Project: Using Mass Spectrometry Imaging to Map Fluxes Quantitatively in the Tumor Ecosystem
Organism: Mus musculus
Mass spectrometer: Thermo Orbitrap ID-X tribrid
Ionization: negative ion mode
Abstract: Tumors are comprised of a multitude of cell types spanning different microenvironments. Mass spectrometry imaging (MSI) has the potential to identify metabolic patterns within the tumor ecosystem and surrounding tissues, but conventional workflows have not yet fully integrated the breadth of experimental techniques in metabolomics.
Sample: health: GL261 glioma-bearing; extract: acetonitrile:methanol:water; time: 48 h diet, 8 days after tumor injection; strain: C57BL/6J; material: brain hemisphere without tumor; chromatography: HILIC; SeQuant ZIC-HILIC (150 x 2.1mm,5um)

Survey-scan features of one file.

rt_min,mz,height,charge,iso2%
2.32,194.906,2.0e4,-,-
2.32,336.899,8.3e3,1,19
2.32,87.009,6.0e3,-,-
2.32,272.884,5.4e3,1,-
2.32,723.024,4.5e3,-,-
2.32,93.019,3.5e3,-,-
2.32,173.957,2.9e3,-,-
2.32,372.971,2.8e3,-,-
2.32,96.970,2.7e3,-,-
2.32,117.056,2.6e3,-,-
2.32,474.843,2.4e3,-,-
2.36,103.039,3.0e4,-,-
2.36,172.958,2.3e4,-,-
2.36,154.947,2.2e4,-,-
2.36,92.022,6.3e3,-,-
2.36,336.898,6.0e3,1,-
2.36,235.954,5.7e3,-,-
2.36,198.954,5.7e3,-,-
2.36,276.932,5.0e3,-,-
2.36,79.030,4.2e3,-,-
2.36,147.030,4.0e3,-,-
2.36,199.038,3.8e3,-,-
2.36,232.925,3.3e3,-,-
2.36,178.051,2.5e3,-,-
2.36,194.940,2.2e3,-,-
2.36,169.018,2.0e3,-,-
2.36,171.030,1.9e3,-,-
2.36,310.902,1.6e3,-,-
2.36,794.548,1.6e3,-,-
2.39,134.045,1.2e4,-,-
2.39,106.981,8.7e3,-,-
2.39,78.959,6.4e3,-,-
2.39,187.025,4.8e3,-,-
2.39,202.048,3.9e3,-,-
2.39,143.108,3.4e3,-,-
2.39,132.929,3.0e3,-,-
2.39,173.082,2.8e3,-,-
2.39,396.866,2.6e3,-,-
2.39,115.076,2.3e3,-,-
2.39,335.903,2.3e3,-,-
2.39,414.877,2.2e3,-,-
2.42,157.123,9.7e3,-,-
2.42,325.968,8.6e3,-,-
2.42,128.035,7.6e3,-,-
2.42,92.026,5.2e3,-,-
2.42,722.354,4.8e3,3,-
2.42,403.945,4.6e3,-,-
2.42,114.936,3.6e3,-,-
2.42,170.997,2.6e3,-,-
2.42,129.092,2.4e3,-,-
2.45,191.020,1.6e4,-,-
2.48,95.980,3.3e4,1,-
2.48,79.957,1.9e4,-,-
2.48,106.981,1.6e4,-,-
2.48,135.044,9.3e3,-,-
2.48,179.058,3.7e3,-,-
2.48,153.002,3.4e3,-,-
2.48,134.036,3.3e3,-,-
2.48,173.984,2.7e3,-,-
2.48,148.040,2.4e3,-,-
2.48,100.986,2.4e3,-,-
2.51,80.965,5.3e3,-,-
2.51,161.045,3.9e3,-,-
2.51,99.020,3.1e3,-,-
2.51,171.066,2.3e3,-,-
2.51,74.025,2.0e3,-,-
2.51,141.019,1.8e3,-,-
2.51,134.894,1.8e3,-,-
2.54,119.035,1.2e4,-,-
2.54,101.061,4.7e3,-,-
2.54,123.902,4.2e3,-,-
2.54,293.089,3.5e3,-,-
2.54,121.041,3.4e3,-,-
2.54,143.107,3.3e3,-,-
2.54,171.139,3.1e3,-,-
2.54,526.017,2.2e3,-,-
2.54,83.014,2.1e3,-,-
2.54,134.056,2.0e3,-,-
2.54,834.522,1.6e3,-,-
2.57,107.035,9.8e3,-,-
2.57,173.496,8.2e3,-,-
2.57,288.072,7.4e3,-,-
2.57,404.034,5.8e3,-,-
2.57,140.986,3.9e3,-,-
2.57,98.025,3.6e3,-,-
2.57,147.030,3.3e3,-,-
2.57,170.997,3.1e3,-,-
2.57,199.170,2.7e3,-,-
2.57,129.056,2.6e3,-,-
2.57,115.040,2.4e3,-,-
2.57,315.105,1.9e3,-,-
2.57,531.038,1.8e3,-,-
2.60,312.095,2.8e4,1,7
2.60,271.107,2.6e4,1,18
2.60,482.348,1.7e4,-,-
2.60,540.213,1.4e4,-,-
2.60,326.111,1.3e4,1,10
2.60,329.086,1.0e4,1,-
2.60,536.199,9.9e3,-,-
2.60,317.112,9.9e3,-,-
2.60,543.219,9.3e3,1,-
2.60,537.203,9.1e3,-,-
2.60,544.226,7.2e3,1,26
2.60,129.018,7.1e3,-,-
2.60,359.125,7.1e3,1,-
2.60,135.043,7.1e3,-,-
2.60,542.220,7.0e3,-,-
2.60,78.967,6.4e3,-,-
2.60,87.009,6.4e3,-,-
2.60,75.009,5.8e3,-,-
2.60,199.025,5.5e3,-,-
2.60,270.103,5.3e3,-,-
2.60,331.128,5.2e3,-,-
2.60,546.190,5.0e3,1,-
2.60,269.100,4.7e3,-,-
2.60,318.116,4.5e3,-,-
2.60,93.019,4.4e3,-,-
2.60,541.170,4.4e3,1,26
2.60,87.045,4.0e3,-,-
2.60,334.102,3.6e3,-,-
2.60,319.119,2.7e3,-,-
2.60,274.116,2.6e3,-,-
2.60,159.030,2.6e3,-,-
2.60,560.187,2.5e3,-,-
2.60,477.178,2.5e3,-,-
2.60,326.056,2.4e3,-,-
2.60,447.044,2.4e3,-,-
2.60,332.131,2.0e3,-,-
2.60,466.121,1.9e3,-,-
2.60,134.085,1.8e3,-,-
2.60,134.009,1.7e3,-,-
2.63,533.184,2.5e4,1,26
2.63,108.040,1.2e4,1,19
2.63,541.215,1.1e4,-,-
2.63,111.009,8.6e3,-,-
2.63,536.194,8.4e3,-,-
2.63,537.197,6.7e3,-,-
2.63,542.213,6.6e3,-,-
2.63,454.317,6.1e3,-,-
2.63,541.176,4.4e3,1,26
2.63,545.230,4.2e3,-,-
2.63,134.053,4.0e3,-,-
2.63,102.056,3.5e3,-,-
2.63,74.991,3.2e3,-,-
2.63,555.171,3.2e3,-,-
2.63,546.234,3.1e3,1,50
2.63,316.109,3.0e3,-,-
2.63,409.052,2.8e3,-,-
2.63,115.076,2.3e3,-,-
2.63,116.035,2.3e3,-,-
2.63,540.180,2.1e3,-,-
2.63,134.059,1.7e3,-,-
2.66,193.062,8.9e3,-,-
2.66,526.021,3.6e3,-,-
2.66,453.059,3.3e3,1,-
2.66,134.057,2.6e3,-,-
2.66,440.108,1.9e3,-,-
2.69,91.031,3.1e4,-,-
2.69,83.025,1.3e4,-,-
2.69,77.970,1.0e4,-,-
2.69,133.051,5.8e3,-,-
2.69,448.039,4.6e3,-,-
2.69,134.040,3.4e3,-,-
2.69,132.929,2.6e3,-,-
2.72,448.043,8.2e3,-,-
2.72,123.902,5.0e3,-,-
2.72,159.023,4.6e3,-,-
2.72,147.030,4.6e3,-,-
2.72,175.025,4.3e3,-,-
2.72,131.035,3.8e3,-,-
2.72,404.035,3.7e3,-,-
2.72,268.096,3.7e3,-,-
2.72,143.108,3.6e3,-,-
2.72,134.054,3.6e3,-,-
2.72,161.046,3.5e3,-,-
2.72,126.986,3.2e3,-,-
2.72,453.056,3.1e3,-,-
2.72,161.009,3.0e3,-,-
2.72,357.090,2.8e3,-,-
2.72,158.020,2.8e3,-,-
2.72,302.067,2.7e3,-,-
2.72,372.971,2.1e3,-,-
2.72,315.024,2.0e3,-,-
2.72,96.009,1.8e3,-,-
2.72,102.020,1.8e3,-,-
2.72,117.020,1.8e3,-,-
2.72,197.043,1.7e3,-,-
2.75,75.962,1.8e4,-,-
2.75,128.035,1.8e4,-,-
2.75,133.052,1.7e4,-,-
2.75,132.049,1.3e4,-,-
2.75,157.123,1.1e4,-,-
2.75,131.045,1.1e4,-,-
2.75,92.022,6.6e3,-,-
2.75,121.029,5.8e3,-,-
2.75,171.066,5.0e3,-,-
2.75,71.014,4.5e3,-,-
2.75,98.025,3.4e3,-,-
2.75,160.026,3.0e3,-,-
2.75,171.139,2.8e3,-,-
2.75,115.040,2.5e3,-,-
2.75,484.356,1.9e3,-,-
2.75,294.994,1.7e3,-,-
2.78,112.052,3.1e4,-,-
2.78,130.042,8.2e3,-,-
2.78,145.014,2.8e3,-,-
2.81,125.991,2.2e3,-,-
2.81,146.046,2.0e3,-,-
2.81,790.544,1.9e3,-,-
2.81,122.976,1.7e3,-,-
2.84,91.031,2.6e4,-,-
2.84,143.035,4.4e3,-,-
2.84,75.962,3.1e3,-,-
2.84,255.228,2.5e3,-,-
2.87,96.977,2.2e4,-,-
2.87,298.957,2.1e4,-,-
2.87,106.981,1.5e4,-,-
2.87,317.019,7.6e3,1,-
2.87,101.061,5.1e3,-,-
2.87,112.050,4.7e3,-,-
2.87,376.934,4.5e3,-,-
2.87,96.985,4.5e3,-,-
2.87,96.977,4.1e3,-,-
2.87,143.108,3.2e3,-,-
2.87,81.953,3.1e3,-,-
2.87,466.355,2.9e3,-,-
2.87,299.008,2.8e3,-,-
2.87,392.089,2.6e3,-,-
2.87,306.943,2.2e3,-,-
2.87,414.877,1.8e3,-,-
2.87,292.892,1.7e3,-,-
2.87,300.953,1.6e3,-,-
2.90,133.052,2.8e4,-,-
2.90,172.958,2.4e4,-,-
2.90,128.035,2.4e4,-,-
2.90,75.009,2.1e4,-,-
2.90,131.045,2.1e4,-,-
2.90,99.009,1.3e4,-,-
2.90,111.009,1.0e4,-,-
2.90,78.967,6.3e3,-,-
2.90,129.039,5.7e3,-,-
2.90,452.338,2.9e3,-,-
2.90,171.102,1.8e3,-,-
2.93,94.050,3.1e4,-,-
2.93,71.014,7.3e3,-,-
2.93,88.040,5.2e3,-,-
2.93,190.035,2.4e3,-,-
2.93,100.053,2.2e3,-,-
2.93,162.982,1.7e3,-,-
2.97,93.001,2.5e4,-,-
2.97,154.947,2.5e4,-,-
2.97,91.040,1.9e4,1,12
2.97,78.959,5.7e3,-,-
2.97,74.024,3.8e3,-,-
2.97,115.076,2.7e3,-,-
3.00,95.980,3.3e4,-,-
3.00,119.035,7.2e3,-,-
3.00,121.029,5.9e3,-,-
3.00,87.009,5.6e3,-,-
3.00,201.113,5.4e3,-,-
3.00,140.986,4.9e3,-,-
3.00,99.926,4.7e3,-,-
3.00,100.986,4.5e3,-,-
3.00,148.040,2.6e3,-,-
3.00,457.327,1.9e3,-,-
3.03,172.958,2.7e4,-,-
3.03,171.066,1.6e4,-,-
3.03,75.008,1.5e4,-,-
3.03,114.030,1.0e4,-,-
3.03,235.954,7.1e3,-,-
3.03,144.975,5.4e3,-,-
3.03,123.902,4.8e3,-,-
3.03,131.035,4.6e3,-,-
3.03,127.076,4.4e3,-,-
3.03,134.036,4.3e3,-,-
3.03,258.921,4.0e3,-,-
3.03,79.030,3.8e3,-,-
3.03,87.004,2.2e3,-,-
3.03,174.955,1.8e3,-,-
3.06,157.123,1.2e4,-,-
3.06,369.061,6.7e3,-,-
3.06,821.579,1.8e3,-,-
3.09,115.033,2.4e4,-,-
3.09,119.035,7.8e3,-,-
3.09,155.002,5.7e3,-,-
3.09,132.929,3.6e3,-,-
3.09,178.051,3.4e3,-,-
3.09,121.041,2.5e3,-,-
3.09,93.009,2.4e3,-,-
3.09,157.087,1.7e3,-,-
3.12,143.035,2.3e4,1,-
3.12,219.015,1.5e4,-,-
3.12,189.077,8.1e3,-,-
3.12,328.045,5.4e3,-,-
3.12,99.045,4.0e3,-,-
3.12,172.069,3.1e3,-,-
3.12,191.056,2.3e3,-,-
3.12,377.122,2.1e3,-,-
3.12,82.030,1.9e3,-,-
3.15,116.928,3.1e4,-,-
3.15,306.058,2.9e4,1,-
3.15,243.058,1.2e4,1,-
3.15,131.035,6.9e3,-,-
3.15,314.085,6.2e3,-,-
3.15,439.326,5.5e3,-,-
3.15,87.009,5.3e3,-,-
3.15,722.352,4.6e3,1,-
3.15,315.088,4.3e3,-,-
3.15,312.078,4.1e3,-,-
3.15,98.025,3.9e3,-,-
3.15,333.109,3.9e3,-,-
3.15,723.022,3.8e3,3,-
3.15,193.062,3.6e3,-,-
3.15,381.006,3.5e3,-,-
3.15,265.044,3.4e3,-,-
3.15,279.039,3.3e3,-,-
3.15,309.068,2.4e3,-,-
3.15,333.062,2.4e3,-,-
3.15,90.010,2.0e3,-,-
3.15,493.153,1.9e3,-,-
3.15,303.084,1.7e3,-,-
3.15,173.045,1.6e3,-,-
3.18,127.076,3.2e4,1,-
3.18,252.093,2.4e4,-,-
3.18,249.083,2.2e4,-,-
3.18,248.079,1.8e4,-,-
3.18,247.076,1.0e4,-,-
3.18,289.068,8.4e3,-,-
3.18,146.046,7.3e3,-,-
3.18,487.132,6.5e3,1,-
3.18,322.114,3.7e3,-,-
3.18,425.013,3.6e3,-,-
3.18,313.082,3.6e3,-,-
3.18,495.159,3.5e3,-,-
3.18,199.170,3.2e3,-,-
3.18,73.029,2.8e3,-,-
3.18,311.075,2.7e3,-,-
3.18,310.071,2.3e3,-,-
3.18,200.056,2.2e3,-,-
3.18,496.162,2.2e3,-,-
3.18,117.056,2.1e3,-,-
3.18,152.035,2.0e3,-,-
3.18,142.998,1.8e3,-,-
3.18,492.149,1.7e3,-,-
3.18,140.035,1.6e3,-,-
3.21,250.086,2.5e4,-,-
3.21,189.040,1.5e4,1,-
3.21,138.041,8.3e3,-,-
3.21,246.072,7.4e3,-,-
3.21,110.025,6.4e3,-,-
3.21,92.022,5.8e3,-,-
3.21,159.011,4.9e3,-,-
3.21,93.019,4.3e3,-,-
3.21,72.993,3.6e3,-,-
3.21,494.156,2.5e3,-,-
3.24,148.052,8.8e3,-,-
3.24,222.100,8.0e3,-,-
3.24,415.136,4.7e3,1,-
3.24,243.057,4.6e3,-,-
3.24,154.998,2.6e3,-,-
3.24,256.960,2.6e3,-,-
3.24,150.059,2.5e3,-,-
3.24,116.072,2.0e3,-,-
3.24,68.996,2.0e3,-,-
3.24,423.163,1.9e3,-,-
3.27,171.064,2.2e4,-,-
3.27,165.019,2.0e4,-,-
3.27,243.059,1.5e4,1,-
3.27,146.046,1.0e4,-,-
3.27,223.103,9.1e3,-,-
3.27,224.107,7.5e3,-,-
3.27,225.110,7.3e3,-,-
3.27,139.044,7.1e3,-,-
3.27,111.018,5.9e3,-,-
3.27,221.096,5.0e3,-,-
3.27,149.056,4.7e3,-,-
3.27,136.028,4.2e3,-,-
3.27,245.078,3.5e3,-,-
3.27,151.063,3.5e3,-,-
3.27,138.020,2.5e3,-,-
3.27,147.049,2.3e3,-,-
3.27,525.665,1.9e3,-,-
3.27,417.080,1.8e3,-,-
3.30,528.357,9.1e3,1,-
3.30,157.013,9.1e3,1,10
3.30,322.989,7.9e3,-,-
3.30,78.967,7.7e3,-,-
3.30,173.495,7.2e3,-,-
3.30,454.303,6.9e3,-,-
3.30,324.986,6.5e3,-,-
3.30,379.101,6.0e3,1,-
3.30,190.036,4.0e3,-,-
3.30,220.093,3.4e3,-,-
3.30,293.052,2.8e3,-,-
3.30,93.009,2.6e3,-,-
3.30,74.025,2.3e3,-,-
3.30,225.055,2.2e3,-,-
3.30,227.165,1.9e3,-,-
3.30,387.127,1.9e3,-,-
3.30,346.118,1.8e3,-,-
